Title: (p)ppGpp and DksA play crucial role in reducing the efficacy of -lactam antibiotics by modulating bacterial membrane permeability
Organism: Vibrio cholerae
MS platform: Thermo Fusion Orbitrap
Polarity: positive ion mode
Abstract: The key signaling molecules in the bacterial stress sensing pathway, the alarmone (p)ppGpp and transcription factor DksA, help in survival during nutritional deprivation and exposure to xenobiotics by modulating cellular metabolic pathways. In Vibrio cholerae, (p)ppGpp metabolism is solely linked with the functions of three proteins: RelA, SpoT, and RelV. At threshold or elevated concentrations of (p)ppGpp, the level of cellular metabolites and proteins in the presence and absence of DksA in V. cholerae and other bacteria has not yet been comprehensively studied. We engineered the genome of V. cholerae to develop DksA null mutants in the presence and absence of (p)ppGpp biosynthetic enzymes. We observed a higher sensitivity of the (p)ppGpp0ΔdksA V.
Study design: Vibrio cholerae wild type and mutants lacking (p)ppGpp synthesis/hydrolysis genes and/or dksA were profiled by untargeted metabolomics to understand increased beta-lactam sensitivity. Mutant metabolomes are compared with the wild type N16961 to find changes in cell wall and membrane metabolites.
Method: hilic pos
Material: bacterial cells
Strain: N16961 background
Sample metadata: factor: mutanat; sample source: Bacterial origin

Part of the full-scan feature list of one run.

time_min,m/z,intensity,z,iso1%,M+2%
8.40,116.0707,1.3e4,-,-,-
8.40,270.8105,8.9e3,-,-,-
8.40,274.2459,5.4e3,-,-,-
8.40,127.0867,5.4e3,-,-,-
8.40,358.7120,4.4e3,-,-,-
8.40,378.6753,4.4e3,-,-,-
8.43,145.1336,9.7e3,-,-,-
8.43,283.2130,9.3e3,-,-,-
8.43,334.7902,6.2e3,-,-,-
8.43,115.0503,4.5e3,-,-,-
8.46,128.1071,4.6e3,-,-,-
8.46,101.0711,4.4e3,-,-,-
8.49,265.0093,2.2e4,-,-,-
8.49,260.1970,1.5e4,-,-,-
8.49,142.1339,8.4e3,-,-,-
8.49,169.0948,6.9e3,-,-,-
8.49,278.9910,6.0e3,-,-,-
8.49,402.9215,5.9e3,-,-,-
8.49,416.8690,5.6e3,-,-,-
8.49,416.9160,5.3e3,-,-,-
8.49,322.9678,4.4e3,-,-,-
8.52,280.9832,4.5e4,-,-,-
8.52,207.0506,3.7e4,-,-,-
8.52,296.9572,3.2e4,-,-,-
8.52,191.0767,2.5e4,-,-,-
8.52,223.0246,2.1e4,-,-,-
8.52,354.9158,2.1e4,-,-,-
8.52,185.0687,2.1e4,-,-,-
8.52,356.9131,1.8e4,-,-,-
8.52,85.0649,1.8e4,-,-,-
8.52,340.9391,1.7e4,-,-,-
8.52,282.9805,1.7e4,-,-,-
8.52,338.9419,1.7e4,-,-,-
8.52,118.0864,1.5e4,-,-,-
8.52,115.0867,1.3e4,-,-,-
8.52,370.8898,1.3e4,-,-,-
8.52,375.1383,1.3e4,-,-,-
8.52,263.0172,9.5e3,-,-,-
8.52,342.9836,9.4e3,-,-,-
8.52,336.9496,8.9e3,-,-,-
